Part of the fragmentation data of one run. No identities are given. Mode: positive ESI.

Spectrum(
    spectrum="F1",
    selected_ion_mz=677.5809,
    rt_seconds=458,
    msms={59.0646: 277, 245.2265: 24, 246.2293: 21, 261.2202: 23, 263.2370: 70, 264.2411: 54, 377.2671: 26, 378.2712: 31, 379.2849: 832, 380.2885: 999, 381.3007: 35, 382.3034: 42, 526.4698: 23, 599.5056: 47, 600.5068: 634, 617.1805: 76, 642.5181: 89, 660.5289: 482}
)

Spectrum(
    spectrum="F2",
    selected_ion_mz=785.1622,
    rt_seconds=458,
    msms={184.0736: 999, 185.0782: 46, 486.3394: 74, 494.3590: 71, 503.3422: 51, 503.3690: 116, 529.3570: 42, 577.5161: 59, 578.5258: 121, 580.5287: 113, 602.5158: 147, 642.6143: 77, 643.5879: 46, 644.6002: 160, 725.5101: 78, 726.5104: 377, 742.5875: 46, 767.5925: 68, 767.6316: 97, 768.5679: 59, 783.0775: 73, 783.1530: 43}
)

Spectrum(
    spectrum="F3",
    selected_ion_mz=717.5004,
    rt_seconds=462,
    msms={59.0641: 44, 184.0726: 85, 319.1951: 534, 321.2101: 184, 337.2055: 26, 345.2102: 143, 375.2211: 96, 401.2394: 58, 657.4753: 999, 682.5770: 21, 691.5314: 27}
)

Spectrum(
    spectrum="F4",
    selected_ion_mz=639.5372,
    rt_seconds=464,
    msms={313.2739: 31, 314.2784: 27, 337.2741: 47, 338.2790: 45, 339.2853: 100, 340.2903: 74, 341.2971: 78, 342.3002: 34, 365.2984: 22, 601.5176: 58, 602.5219: 65, 603.5254: 45, 604.5293: 999, 622.5405: 151}
)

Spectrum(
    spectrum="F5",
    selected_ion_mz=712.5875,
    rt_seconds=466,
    msms={203.1808: 17, 297.2590: 24, 313.2548: 32, 315.2702: 38, 321.2590: 17, 337.2768: 33, 339.2907: 151, 363.2914: 105, 365.3055: 61, 387.2897: 38, 389.3060: 81, 391.3253: 32, 413.3081: 58, 415.3239: 19, 439.3443: 247, 467.3751: 169, 523.4731: 146, 537.4933: 20, 551.5037: 45, 677.5524: 660, 695.5627: 690, 712.5945: 999}
)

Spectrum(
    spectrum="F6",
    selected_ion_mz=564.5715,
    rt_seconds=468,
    msms={116.9686: 34, 195.0356: 288, 252.2668: 31, 266.2841: 114, 268.9498: 36, 284.2949: 21, 298.3116: 37, 310.9979: 55, 329.0076: 153, 353.0451: 29, 371.0549: 999, 546.5602: 140, 547.5067: 20, 564.5701: 387}
)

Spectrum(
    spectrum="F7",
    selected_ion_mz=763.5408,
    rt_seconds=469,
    msms={116.9679: 59, 184.0731: 420, 185.0777: 60, 195.0361: 999, 463.3419: 221, 464.3457: 370, 465.3589: 202, 466.3604: 319, 489.3576: 48, 490.3611: 97, 492.3736: 32, 576.5107: 59, 601.5228: 103, 602.5238: 400, 703.5429: 21, 728.5834: 26, 746.6007: 107, 761.2060: 30, 763.5418: 114}
)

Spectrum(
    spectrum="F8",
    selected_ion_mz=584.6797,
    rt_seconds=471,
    msms={67.0583: 27, 109.1028: 37, 121.1020: 50, 123.1181: 52, 135.1181: 87, 149.1331: 41, 163.1466: 33, 165.0908: 48, 239.2363: 48, 247.2439: 37, 264.2687: 43, 265.2488: 31, 265.2751: 38, 285.2439: 137, 311.2560: 143, 313.2749: 186, 339.2914: 171, 549.4875: 999, 551.5015: 91, 566.5255: 33, 567.5026: 59, 577.5201: 357}
)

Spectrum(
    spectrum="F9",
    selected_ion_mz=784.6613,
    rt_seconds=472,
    msms={184.0730: 383, 236.2373: 63, 264.2678: 209, 309.2805: 221, 363.2891: 77, 364.2929: 109, 365.2953: 55, 392.3236: 117, 393.3289: 74, 451.3073: 79, 493.3483: 69, 511.3924: 86, 577.5192: 141, 579.5300: 98, 586.5919: 134, 601.5178: 88, 604.6020: 421, 643.5971: 408, 725.5081: 168, 749.6197: 105, 766.6564: 999, 784.6624: 891}
)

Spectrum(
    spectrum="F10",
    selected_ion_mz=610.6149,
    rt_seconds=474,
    msms={263.2354: 33, 311.2586: 37, 313.2734: 359, 337.2732: 235, 339.2892: 64, 551.5070: 40, 575.5024: 999, 577.5173: 48, 593.5135: 40, 610.6116: 25}
)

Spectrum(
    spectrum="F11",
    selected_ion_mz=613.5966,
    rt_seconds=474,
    msms={239.2366: 58, 240.2402: 47, 265.2524: 66, 266.2559: 62, 312.2627: 41, 313.2725: 638, 314.2762: 685, 339.2877: 724, 340.2915: 717, 342.3077: 40, 576.6922: 70, 577.5178: 150, 578.5202: 999, 579.1705: 89, 579.3159: 168, 579.5370: 191, 579.7437: 198, 579.9001: 67, 579.9204: 46, 580.1024: 72, 580.2897: 68, 596.5307: 107}
)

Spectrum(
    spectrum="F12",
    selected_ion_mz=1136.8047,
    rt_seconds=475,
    msms={264.2674: 36, 614.6221: 48, 632.6309: 504, 650.6423: 121, 794.6825: 57, 812.6904: 36, 956.7366: 140, 974.7470: 63, 1118.7865: 604, 1136.7991: 999}
)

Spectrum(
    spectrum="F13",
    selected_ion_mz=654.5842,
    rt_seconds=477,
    msms={59.0636: 58, 263.2377: 82, 264.2417: 109, 265.2484: 67, 339.2895: 55, 355.2852: 430, 356.2890: 697, 357.2919: 478, 379.2859: 457, 380.2891: 945, 381.2924: 820, 382.3041: 76, 383.3078: 57, 407.3170: 58, 408.3184: 127, 409.3233: 129, 548.4770: 62, 549.4794: 237, 575.5049: 76, 576.5080: 130, 577.5115: 999, 652.4897: 67}
)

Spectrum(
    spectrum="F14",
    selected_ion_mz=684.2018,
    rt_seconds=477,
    msms={73.0494: 24, 147.0659: 51, 207.0323: 84, 221.0846: 158, 266.9995: 76, 281.0518: 99, 295.1041: 38, 324.9870: 22, 341.0192: 482, 355.0711: 343, 359.0294: 29, 400.9850: 73, 415.0368: 16, 429.0899: 706, 445.1208: 19, 475.0045: 25, 489.0558: 32, 651.1461: 17, 682.0388: 16, 684.2035: 999}
)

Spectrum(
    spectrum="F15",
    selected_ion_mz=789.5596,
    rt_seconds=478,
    msms={116.9682: 54, 184.0733: 442, 185.0767: 59, 186.0768: 23, 195.0363: 999, 467.3694: 24, 468.3745: 25, 489.3571: 63, 490.3630: 101, 491.3748: 68, 492.3779: 80, 515.3734: 57, 516.3771: 81, 533.4251: 27, 601.5183: 30, 602.5229: 112, 604.5378: 63, 648.6031: 142, 771.6566: 22, 772.6185: 148, 789.5589: 174}
)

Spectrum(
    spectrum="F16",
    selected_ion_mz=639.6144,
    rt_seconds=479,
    msms={135.1174: 41, 247.2421: 43, 265.2526: 97, 266.2561: 84, 337.2740: 113, 338.2770: 136, 339.2885: 731, 340.2922: 734, 341.3065: 131, 342.3091: 161, 602.6259: 63, 603.5347: 138, 604.5370: 999, 605.2028: 65, 605.3503: 164, 605.5769: 188, 605.7968: 119, 605.9468: 66, 605.9688: 46, 606.1537: 100, 606.3452: 64, 622.5474: 170}
)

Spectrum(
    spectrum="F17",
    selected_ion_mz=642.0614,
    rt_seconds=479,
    msms={121.1022: 21, 135.1173: 29, 247.2419: 32, 248.2457: 21, 265.2526: 39, 266.2557: 44, 337.2743: 28, 338.2769: 31, 339.2884: 221, 340.2930: 377, 341.2969: 325, 342.2998: 290, 343.3034: 82, 344.3140: 20, 604.5370: 290, 605.5419: 139, 606.5446: 592, 607.5477: 999, 624.5523: 27, 625.5597: 43, 639.5767: 33, 640.5590: 37}
)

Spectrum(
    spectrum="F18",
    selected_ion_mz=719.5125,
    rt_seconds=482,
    msms={59.0641: 113, 319.1955: 165, 321.2105: 666, 339.2196: 29, 347.2266: 33, 375.2206: 62, 377.2390: 61, 395.2456: 20, 463.3390: 21, 599.4745: 35, 603.4647: 31, 659.4922: 999, 717.2830: 33}
)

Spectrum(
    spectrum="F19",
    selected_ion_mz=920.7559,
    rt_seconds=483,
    msms={291.1954: 16, 489.3555: 31, 491.3737: 25, 505.3906: 15, 549.4890: 13, 551.5023: 21, 575.5056: 52, 577.5180: 128, 585.4573: 15, 603.4607: 51, 603.5338: 46, 611.4636: 22, 629.4758: 77, 647.4839: 50, 747.6086: 23, 761.6294: 15, 813.6632: 16, 867.7081: 102, 885.7104: 183, 902.7322: 23, 903.7251: 59, 920.7466: 999}
)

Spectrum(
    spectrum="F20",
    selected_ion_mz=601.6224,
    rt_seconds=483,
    msms={299.2563: 36, 300.2610: 36, 313.2731: 96, 314.2766: 115, 327.2892: 108, 328.2924: 123, 341.3038: 34, 342.3083: 41, 566.5218: 999, 584.5324: 35}
)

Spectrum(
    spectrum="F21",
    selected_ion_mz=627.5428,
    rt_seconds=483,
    msms={327.2896: 186, 328.2932: 204, 339.2897: 178, 340.2932: 219, 592.5383: 999, 610.5458: 62}
)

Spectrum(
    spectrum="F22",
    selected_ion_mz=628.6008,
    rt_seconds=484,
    msms={250.2525: 28, 262.2527: 309, 264.2683: 75, 280.2632: 49, 282.2780: 12, 327.2894: 41, 328.2924: 83, 329.2964: 50, 339.2890: 42, 340.2918: 84, 341.2959: 63, 592.5373: 17, 593.5410: 497, 598.5941: 19, 610.5912: 90, 611.5523: 23, 628.5956: 999}
)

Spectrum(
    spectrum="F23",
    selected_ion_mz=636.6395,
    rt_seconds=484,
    msms={59.0629: 75, 264.2677: 43, 313.2742: 22, 337.2738: 258, 339.2895: 260, 601.5195: 999, 603.5391: 44, 618.6241: 74, 619.5290: 125, 636.6371: 228}
)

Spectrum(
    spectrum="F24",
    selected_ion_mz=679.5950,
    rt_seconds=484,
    msms={59.0639: 151, 263.2365: 96, 264.2395: 69, 265.2515: 47, 355.2846: 103, 356.2861: 100, 379.2841: 712, 380.2878: 869, 381.3001: 782, 382.3034: 998, 405.2986: 74, 406.3029: 118, 407.3156: 221, 408.3189: 349, 573.4882: 60, 574.4902: 482, 601.5188: 86, 602.5220: 999, 629.5520: 40, 644.5300: 84, 662.5432: 366, 677.4183: 38}
)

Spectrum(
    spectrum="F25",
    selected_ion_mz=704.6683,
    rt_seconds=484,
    msms={59.0636: 183, 84.0461: 219, 137.1321: 51, 184.0722: 173, 245.2253: 71, 289.2527: 60, 291.2698: 53, 303.2120: 60, 356.2903: 74, 379.2829: 999, 381.2974: 153, 407.3167: 881, 599.4996: 191, 603.5346: 481, 627.5333: 627, 644.5168: 149, 669.5580: 52, 683.5219: 95, 686.5282: 62, 686.6693: 52, 687.5543: 645, 704.6692: 971}
)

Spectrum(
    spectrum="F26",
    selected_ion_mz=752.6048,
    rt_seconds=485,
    msms={313.2734: 25, 339.2861: 38, 361.2713: 58, 392.2946: 29, 453.3199: 502, 453.3546: 331, 467.3710: 33, 479.3360: 542, 479.3703: 384, 481.3494: 23, 481.3874: 55, 493.3893: 136, 495.4394: 44, 507.4057: 86, 549.4838: 66, 551.5017: 26, 563.5013: 147, 577.5188: 999, 605.5408: 31, 670.5467: 28, 717.5825: 25, 735.6138: 36}
)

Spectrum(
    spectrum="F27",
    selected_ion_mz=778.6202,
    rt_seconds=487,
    msms={265.2530: 13, 339.2892: 15, 433.3297: 11, 465.3955: 9, 477.3196: 42, 479.3385: 453, 481.3557: 30, 481.3870: 22, 505.3878: 50, 507.4048: 30, 521.4572: 22, 533.4211: 22, 549.4902: 15, 561.4521: 20, 575.5038: 26, 577.5175: 24, 589.4965: 20, 603.5359: 358, 654.6178: 23, 743.6191: 41, 761.6240: 60, 778.6239: 999}
)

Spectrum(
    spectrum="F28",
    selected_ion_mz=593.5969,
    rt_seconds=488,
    msms={309.3270: 346, 310.3112: 839, 327.3380: 362, 575.5882: 33, 591.6631: 17, 591.7180: 18, 593.5920: 999}
)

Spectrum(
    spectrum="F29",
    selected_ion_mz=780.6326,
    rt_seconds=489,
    msms={339.2895: 16, 439.3446: 11, 465.3568: 24, 479.3712: 23, 480.3405: 17, 481.3518: 302, 483.4033: 18, 489.3991: 12, 493.4250: 19, 506.3930: 11, 507.3685: 299, 535.4352: 12, 563.4592: 10, 577.5181: 265, 579.5350: 11, 603.5354: 35, 604.5338: 11, 605.5401: 32, 727.6218: 10, 745.6334: 96, 763.6429: 45, 780.6381: 999}
)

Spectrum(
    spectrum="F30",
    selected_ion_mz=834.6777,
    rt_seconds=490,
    msms={223.1328: 19, 361.2717: 22, 467.3697: 7, 474.3698: 20, 493.3876: 7, 517.3864: 9, 533.3854: 12, 535.3987: 192, 543.4038: 11, 561.4147: 275, 563.4268: 7, 577.5191: 168, 603.5334: 10, 605.5514: 11, 614.6200: 8, 632.6386: 8, 693.6170: 8, 747.6099: 9, 799.6486: 37, 805.1326: 6, 817.6556: 41, 834.6725: 999}
)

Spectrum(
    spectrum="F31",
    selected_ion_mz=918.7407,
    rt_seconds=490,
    msms={289.1801: 25, 307.1923: 14, 505.3907: 9, 531.4038: 9, 549.4876: 36, 551.5013: 13, 573.4544: 12, 575.5025: 27, 577.5198: 141, 601.4448: 38, 602.5215: 9, 603.5345: 14, 619.4568: 61, 621.4706: 13, 627.4604: 49, 645.4708: 115, 813.6631: 11, 865.6884: 27, 883.7023: 117, 900.7180: 14, 901.7106: 226, 918.7411: 999}
)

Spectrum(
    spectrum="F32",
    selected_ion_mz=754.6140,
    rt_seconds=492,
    msms={407.3162: 103, 433.3335: 163, 439.3774: 55, 453.3557: 140, 454.3602: 313, 455.3640: 328, 457.3306: 84, 467.4099: 114, 479.3732: 213, 480.3762: 625, 481.3753: 999, 509.4188: 131, 537.4503: 216, 551.5013: 185, 565.4819: 71, 577.5151: 74, 578.5217: 235, 579.5244: 458, 649.5181: 177, 669.5410: 192, 737.5744: 107, 737.6145: 115}
)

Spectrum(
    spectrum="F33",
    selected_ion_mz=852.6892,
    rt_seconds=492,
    msms={184.0736: 245, 227.1281: 50, 277.2167: 155, 493.3510: 53, 523.4724: 820, 551.5077: 50, 561.4518: 916, 579.4617: 69, 579.5285: 72, 589.4818: 820, 603.5327: 37, 607.4930: 36, 617.5168: 44, 658.5473: 108, 669.6354: 54, 693.5671: 819, 793.6260: 158, 799.6782: 73, 817.6928: 999, 834.7163: 75, 835.6566: 59, 835.6993: 61}
)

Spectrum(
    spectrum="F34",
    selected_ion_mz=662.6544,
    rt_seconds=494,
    msms={59.0651: 132, 203.1778: 49, 217.2088: 55, 262.2517: 79, 287.2366: 101, 313.2718: 99, 337.2798: 49, 339.2919: 185, 341.3047: 418, 361.2769: 152, 363.2866: 142, 365.3055: 81, 495.2594: 47, 551.3279: 44, 607.3856: 46, 627.5347: 999, 644.6239: 305, 645.5464: 529, 645.5779: 102, 657.5444: 291, 660.4863: 55, 662.6524: 575}
)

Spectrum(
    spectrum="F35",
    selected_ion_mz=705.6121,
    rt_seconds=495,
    msms={315.2694: 47, 316.2713: 46, 355.2852: 129, 356.2885: 123, 381.3001: 113, 382.3038: 137, 383.3170: 52, 384.3179: 75, 405.3003: 218, 406.3045: 290, 407.3163: 494, 408.3194: 634, 409.3325: 178, 410.3350: 285, 431.3152: 142, 432.3207: 191, 599.5033: 123, 600.5075: 999, 628.5405: 249, 670.5483: 52, 688.5599: 716, 703.3508: 78}
)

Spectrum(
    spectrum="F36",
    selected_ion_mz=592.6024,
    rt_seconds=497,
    msms={252.2684: 36, 266.2843: 330, 280.2996: 12, 284.2944: 52, 326.3424: 111, 340.3567: 13, 574.5917: 368, 590.7235: 11, 592.6000: 999}
)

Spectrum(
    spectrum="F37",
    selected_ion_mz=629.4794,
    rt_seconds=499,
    msms={239.2368: 46, 293.2111: 416, 327.2525: 67, 328.2560: 79, 339.2899: 54, 341.3057: 132, 345.2938: 36, 347.3114: 37, 355.2843: 807, 356.2878: 999, 383.3156: 183, 384.3184: 329, 412.3504: 46, 523.4712: 75, 524.4740: 545, 551.5037: 57, 552.5057: 463, 619.5261: 124, 627.5677: 66}
)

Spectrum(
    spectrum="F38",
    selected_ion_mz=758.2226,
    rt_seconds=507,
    msms={147.0663: 72, 207.0327: 58, 221.0848: 129, 266.9998: 36, 281.0521: 506, 295.1032: 37, 299.0617: 35, 326.9667: 59, 341.0189: 258, 355.0706: 207, 359.0291: 15, 367.3205: 13, 369.1220: 17, 400.9862: 14, 415.0374: 205, 429.0893: 314, 475.0029: 19, 503.1077: 440, 631.5648: 25, 741.1943: 24, 755.8153: 23, 758.2198: 999}
)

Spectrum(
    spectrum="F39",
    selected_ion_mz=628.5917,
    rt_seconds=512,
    msms={313.2740: 77, 327.2903: 152, 341.3053: 145, 355.3204: 86, 593.5507: 999, 611.5601: 33, 628.5980: 905}
)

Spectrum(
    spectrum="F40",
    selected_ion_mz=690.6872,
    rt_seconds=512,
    msms={59.0641: 178, 269.2251: 15, 287.2347: 26, 289.2525: 15, 290.2576: 14, 341.3037: 11, 361.2707: 15, 369.3370: 102, 384.3212: 12, 410.3408: 11, 434.3354: 17, 528.4861: 18, 546.4948: 21, 589.6165: 10, 601.5242: 12, 602.5248: 83, 632.6337: 33, 655.5648: 156, 672.5645: 35, 673.5739: 125, 688.4865: 10, 690.6860: 999}
)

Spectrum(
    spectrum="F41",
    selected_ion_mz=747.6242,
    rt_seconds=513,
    msms={59.0642: 181, 319.1960: 62, 321.2107: 29, 347.2231: 19, 349.2427: 46, 351.2623: 8, 367.2538: 5, 375.2204: 20, 403.2521: 6, 433.3592: 6, 490.3612: 6, 491.3716: 21, 606.5520: 8, 687.5206: 225, 729.5933: 6, 745.2432: 8, 745.2834: 6, 747.6210: 999}
)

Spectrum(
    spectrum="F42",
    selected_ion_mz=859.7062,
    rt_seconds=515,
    msms={293.2112: 42, 545.4564: 23, 546.4591: 41, 548.4761: 30, 549.4890: 117, 561.4493: 79, 562.4564: 133, 564.4716: 20, 572.4744: 16, 577.4476: 96, 588.4694: 25, 599.5029: 19, 600.5068: 46, 603.4637: 152, 605.4767: 82, 614.4888: 25, 616.5042: 32, 631.4934: 98, 824.6857: 35, 841.6926: 59, 842.6964: 70, 859.7140: 999}
)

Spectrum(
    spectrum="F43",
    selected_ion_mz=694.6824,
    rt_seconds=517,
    msms={263.2374: 63, 265.2526: 38, 381.3004: 86, 395.3166: 835, 397.3320: 727, 407.3162: 184, 409.3319: 251, 421.3322: 826, 423.3472: 128, 435.3467: 33, 561.4873: 30, 575.5037: 999, 589.5186: 413, 603.5347: 251, 617.5507: 54, 659.5873: 144, 677.5698: 93, 692.4026: 32}
)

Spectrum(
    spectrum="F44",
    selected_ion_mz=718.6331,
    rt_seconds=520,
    msms={289.2527: 32, 313.2722: 20, 337.2727: 39, 339.2878: 41, 341.3054: 65, 363.2899: 66, 367.3220: 45, 391.3206: 41, 395.3539: 114, 417.3365: 61, 419.3529: 39, 421.3668: 57, 423.3828: 24, 445.3675: 22, 683.5963: 999, 701.6075: 608, 718.6300: 874}
)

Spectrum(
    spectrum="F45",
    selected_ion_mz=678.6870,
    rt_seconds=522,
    msms={59.0641: 281, 239.2380: 12, 355.2838: 30, 379.2898: 8, 381.3003: 9, 383.3172: 77, 411.3471: 10, 551.5036: 51, 579.5358: 13, 580.5403: 6, 602.6253: 7, 618.1727: 8, 620.6289: 30, 643.5787: 15, 660.5966: 9, 660.6730: 6, 661.5401: 7, 676.5178: 9, 678.6866: 999}
)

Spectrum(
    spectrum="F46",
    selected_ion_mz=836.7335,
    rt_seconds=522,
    msms={519.4398: 262, 521.4551: 659, 523.4658: 35, 537.4335: 73, 538.4536: 38, 539.4598: 53, 545.4553: 303, 547.4713: 692, 549.4850: 210, 563.4608: 49, 565.4739: 35, 573.4866: 541, 575.5019: 187, 577.5149: 41, 591.4943: 71, 601.5183: 197, 619.5214: 57, 642.6139: 131, 783.6801: 87, 801.6951: 980, 819.7042: 245, 836.7259: 999}
)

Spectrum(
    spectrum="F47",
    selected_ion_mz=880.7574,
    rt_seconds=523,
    msms={259.2057: 17, 277.2161: 61, 313.2745: 19, 451.3783: 11, 467.3731: 101, 505.3892: 18, 507.4048: 108, 551.5033: 360, 561.4503: 27, 571.4708: 18, 589.4826: 544, 607.4885: 35, 617.5150: 21, 721.5968: 96, 827.7109: 69, 845.7224: 271, 862.7476: 19, 863.7255: 16, 877.9546: 14, 880.7538: 999}
)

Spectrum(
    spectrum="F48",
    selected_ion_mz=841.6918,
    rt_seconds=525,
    msms={179.1435: 8, 217.0185: 9, 277.2165: 56, 547.4725: 130, 549.4864: 11, 559.4357: 38, 561.4512: 101, 585.4489: 13, 587.4670: 39, 603.5341: 5, 613.4828: 144, 615.4984: 18, 647.5600: 13, 839.0064: 6, 841.6891: 999}
)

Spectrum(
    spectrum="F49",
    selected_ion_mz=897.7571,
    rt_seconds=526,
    msms={277.2166: 41, 339.2900: 10, 491.3741: 9, 597.4886: 10, 601.5178: 9, 603.5347: 189, 613.4822: 55, 615.4985: 432, 617.5134: 35, 641.5126: 17, 773.6285: 33, 783.6484: 35, 841.6902: 10, 879.7437: 128, 894.9047: 9, 897.7526: 999}
)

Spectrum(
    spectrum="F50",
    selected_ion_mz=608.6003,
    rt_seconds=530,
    msms={240.2679: 27, 254.2841: 25, 268.3006: 795, 286.3112: 155, 340.3581: 332, 590.6226: 999, 606.7039: 35}
)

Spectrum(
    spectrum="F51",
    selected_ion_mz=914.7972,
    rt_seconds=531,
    msms={597.4872: 67, 599.5036: 289, 601.5179: 59, 603.5325: 26, 604.5394: 24, 615.4924: 29, 617.5125: 32, 631.4921: 50, 632.4969: 106, 861.7321: 27, 879.7428: 999, 896.7449: 47, 897.7513: 77}
)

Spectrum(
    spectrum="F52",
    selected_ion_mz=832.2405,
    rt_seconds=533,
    msms={147.0666: 34, 207.0332: 32, 221.0858: 134, 267.0004: 51, 281.0530: 231, 295.1044: 31, 299.0635: 14, 326.9669: 22, 341.0194: 94, 355.0716: 619, 369.1235: 17, 400.9862: 37, 415.0387: 95, 429.0900: 131, 489.0552: 24, 503.1089: 135, 577.1270: 66, 815.2147: 37, 829.6076: 21, 832.2398: 999}
)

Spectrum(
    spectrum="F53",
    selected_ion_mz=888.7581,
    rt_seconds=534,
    msms={293.2125: 66, 294.2159: 35, 571.4722: 153, 573.4880: 285, 575.5033: 145, 577.5198: 102, 578.5233: 180, 589.4822: 48, 590.4869: 66, 591.4921: 96, 597.4870: 103, 599.5038: 240, 601.5173: 144, 605.4787: 130, 606.4815: 265, 631.4932: 174, 632.4974: 384, 835.7168: 61, 853.7275: 999, 870.7296: 110, 871.7373: 135, 888.7538: 559}
)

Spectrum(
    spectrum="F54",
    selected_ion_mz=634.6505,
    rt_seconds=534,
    msms={266.2843: 532, 284.2952: 282, 368.3883: 361, 614.6813: 22, 616.6368: 999, 617.6306: 27, 632.6414: 69, 634.6464: 693}
)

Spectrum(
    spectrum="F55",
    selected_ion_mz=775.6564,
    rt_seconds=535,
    msms={59.0639: 124, 265.2528: 11, 319.1928: 27, 321.2113: 15, 347.2242: 13, 349.2403: 13, 375.2613: 10, 377.2742: 25, 407.3131: 25, 409.3320: 19, 435.3480: 51, 437.3605: 59, 475.3842: 10, 493.3865: 36, 519.4032: 49, 551.5034: 12, 601.5174: 40, 603.5328: 15, 629.5477: 53, 715.5546: 127, 758.6038: 14, 775.6486: 999}
)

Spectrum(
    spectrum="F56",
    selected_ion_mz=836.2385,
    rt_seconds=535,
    msms={355.0706: 54, 356.0688: 46, 357.0681: 108, 519.4421: 47, 521.4542: 100, 523.4697: 139, 537.4496: 294, 545.4573: 79, 547.4688: 62, 549.4864: 499, 551.4971: 50, 562.4553: 45, 563.4651: 297, 565.4807: 140, 573.4873: 58, 575.5046: 128, 577.5154: 78, 591.4957: 313, 619.5299: 62, 801.6935: 197, 819.6981: 157, 836.2383: 999}
)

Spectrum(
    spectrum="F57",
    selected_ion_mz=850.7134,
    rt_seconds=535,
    msms={523.4699: 88, 533.4554: 43, 535.4689: 91, 549.4866: 53, 551.4296: 121, 551.5002: 77, 553.4707: 33, 559.4727: 67, 561.4854: 143, 563.5020: 68, 573.4858: 93, 575.4987: 54, 577.4461: 89, 577.5175: 154, 591.4943: 33, 603.5334: 47, 605.4810: 53, 656.6307: 178, 815.7086: 275, 832.7216: 42, 833.7097: 97, 850.7250: 999}
)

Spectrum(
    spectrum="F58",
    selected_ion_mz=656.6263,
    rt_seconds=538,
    msms={313.2748: 46, 327.2908: 24, 341.3050: 47, 355.3196: 47, 369.3368: 25, 383.3159: 20, 383.3516: 54, 397.3686: 15, 621.5814: 619, 639.5892: 19, 647.4518: 14, 656.6295: 999}
)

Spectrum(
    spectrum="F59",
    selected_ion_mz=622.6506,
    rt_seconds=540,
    msms={254.2840: 9, 268.3005: 197, 282.3159: 179, 286.3096: 33, 300.3273: 31, 321.2797: 8, 340.3579: 63, 354.3737: 73, 604.6394: 414, 622.6469: 999}
)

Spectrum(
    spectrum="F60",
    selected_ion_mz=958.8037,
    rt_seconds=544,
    msms={479.3732: 30, 519.4025: 28, 559.4342: 32, 577.5173: 68, 603.5333: 148, 604.5369: 25, 605.5413: 33, 629.5494: 25, 631.4860: 15, 631.5592: 22, 639.4985: 23, 641.5129: 116, 658.5123: 21, 659.5215: 85, 661.5325: 18, 667.5266: 49, 823.6782: 16, 905.7579: 84, 923.7669: 165, 940.7819: 18, 941.7733: 42, 958.8038: 999}
)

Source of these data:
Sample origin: Homo sapiens
Run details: method: QTOF positive mode; material: white subcutaneous adipose tissue
Dataset: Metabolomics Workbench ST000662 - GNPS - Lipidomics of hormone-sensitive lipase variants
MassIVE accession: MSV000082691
